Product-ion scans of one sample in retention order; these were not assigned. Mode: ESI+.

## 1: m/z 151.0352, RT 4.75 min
66.019|88, 68.012|30, 68.981|88, 69.983|100, 82.977|6, 84.936|47, 88.016|32

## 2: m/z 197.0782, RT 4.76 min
110.956|28, 118.944|60, 118.966|14, 146.861|100, 146.909|6, 167.957|26

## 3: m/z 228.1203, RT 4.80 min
84.959|41, 86.951|84, 97.088|29, 112.898|64, 145.913|23, 156.113|37, 156.890|100, 169.842|19, 169.866|85, 194.970|25

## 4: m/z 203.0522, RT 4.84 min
74.930|10, 84.080|13, 84.958|100, 88.980|36, 97.966|40, 119.035|14, 120.969|29, 121.950|21, 138.963|44, 138.984|9

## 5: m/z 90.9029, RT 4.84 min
60.986|59, 61.131|5, 61.164|16, 61.267|11, 61.357|11, 63.983|100, 72.736|11

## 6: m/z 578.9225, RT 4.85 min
136.061|100, 233.077|77, 320.250|12, 437.326|48, 446.882|12, 450.098|15, 486.143|23, 494.145|29, 496.106|8, 525.297|22

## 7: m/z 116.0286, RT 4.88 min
60.986|60, 61.003|8, 70.064|56, 71.931|6, 72.985|49, 73.925|100, 74.931|46, 74.941|67, 76.005|57, 88.908|19

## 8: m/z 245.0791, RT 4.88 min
85.943|52, 138.819|8, 139.009|61, 141.878|86, 142.026|8, 198.931|97, 202.926|100, 202.979|5, 226.944|43, 229.853|32

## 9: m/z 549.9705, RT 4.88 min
85.963|40, 98.085|16, 136.061|100, 136.932|8, 137.065|50, 479.214|28, 492.661|28, 508.294|59, 514.310|33, 531.957|24

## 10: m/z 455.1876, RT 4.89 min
177.062|43, 343.903|100, 376.101|71, 379.320|36, 380.820|33, 389.370|64, 396.735|46, 403.395|48, 420.787|68, 420.835|58

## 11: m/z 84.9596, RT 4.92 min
64.955|100, 64.999|5, 65.032|3

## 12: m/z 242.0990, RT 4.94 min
76.928|49, 93.974|100, 94.012|8, 94.028|7, 100.930|62, 130.931|57, 172.860|47, 206.013|10, 214.887|50, 242.103|63

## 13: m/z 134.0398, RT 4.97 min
60.985|81, 75.002|100, 75.039|6, 89.013|16, 92.898|31, 93.081|13, 96.032|30, 96.123|10, 102.873|13, 118.028|54

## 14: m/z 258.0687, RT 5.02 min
112.006|51, 128.002|97, 128.025|16, 144.866|100, 155.997|75, 195.920|20, 198.926|30, 200.057|75, 211.047|56, 217.944|74

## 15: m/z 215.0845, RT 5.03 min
72.081|21, 72.936|44, 84.960|71, 96.959|13, 98.083|28, 133.925|47, 140.916|100, 152.978|42, 173.081|29, 198.930|15

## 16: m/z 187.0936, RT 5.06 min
62.927|34, 86.939|68, 88.076|31, 100.956|100, 101.961|16, 103.966|31, 120.953|85, 120.997|8, 145.912|18, 145.923|11

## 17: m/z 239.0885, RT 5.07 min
74.931|87, 97.923|21, 97.965|99, 97.996|8, 112.033|99, 135.871|100, 162.089|50, 166.061|87, 176.891|56, 176.933|8

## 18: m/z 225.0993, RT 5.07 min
84.958|79, 84.980|12, 91.053|51, 95.047|100, 119.046|14, 123.012|72, 128.963|41, 136.062|50, 136.921|49, 156.890|44

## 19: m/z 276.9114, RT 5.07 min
82.943|33, 82.958|13, 100.991|46, 129.878|34, 136.064|94, 147.151|10, 154.159|94, 192.841|67, 229.883|43, 236.830|100

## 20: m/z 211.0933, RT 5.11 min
84.960|39, 96.961|75, 97.991|100, 124.952|59, 124.987|6, 127.007|67, 127.028|18, 141.067|78, 150.905|18, 156.996|8

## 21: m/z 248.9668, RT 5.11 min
111.041|100, 111.072|12, 145.017|76, 158.881|84, 181.089|29, 201.206|13, 210.881|81, 213.944|16, 214.238|40, 231.157|38

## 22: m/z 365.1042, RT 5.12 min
136.060|70, 178.944|62, 185.041|92, 244.795|100, 251.746|18, 301.804|48, 325.843|32, 347.814|25, 348.660|35, 365.106|78

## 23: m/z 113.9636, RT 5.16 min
60.936|90, 60.987|10, 61.070|7, 75.001|100, 86.018|76, 86.051|7

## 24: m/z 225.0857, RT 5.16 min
84.958|74, 99.942|100, 112.974|44, 118.920|63, 136.928|60, 139.960|71, 141.996|58, 142.029|86, 144.916|31, 145.016|66

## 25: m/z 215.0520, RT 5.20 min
70.980|23, 111.011|25, 150.962|26, 155.067|16, 178.907|11, 198.885|16, 198.930|100

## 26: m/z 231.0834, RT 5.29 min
84.960|13, 85.029|100, 130.909|9, 136.929|15, 142.999|18, 146.020|12, 168.029|17, 215.087|29, 217.860|16, 231.084|44

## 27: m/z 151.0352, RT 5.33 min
60.986|15, 64.926|5, 66.018|29, 68.934|40, 68.982|100, 69.984|30, 70.977|17, 95.061|25

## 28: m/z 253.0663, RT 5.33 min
82.997|55, 120.883|25, 121.021|40, 156.879|98, 196.915|16, 197.884|100, 206.067|37, 211.022|20, 216.921|56, 245.874|57

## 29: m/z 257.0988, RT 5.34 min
64.018|8, 105.952|40, 105.980|4, 180.212|9, 180.227|4, 198.927|100, 198.963|10, 208.921|18, 229.126|9, 238.890|16

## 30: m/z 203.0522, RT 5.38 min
62.049|100, 62.076|12, 84.938|54, 89.938|70, 89.958|8, 96.962|67, 113.036|22, 127.929|12, 146.941|97, 189.119|59

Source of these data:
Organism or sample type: Homo sapiens
Instrument: 6540 Q-TOF LC/MS
Time: 16 h
Treatment: IL-12/IL-18 cytokines
Material: MAIT cells (CD161+ TCR Va7.2+), intracellular extract
Data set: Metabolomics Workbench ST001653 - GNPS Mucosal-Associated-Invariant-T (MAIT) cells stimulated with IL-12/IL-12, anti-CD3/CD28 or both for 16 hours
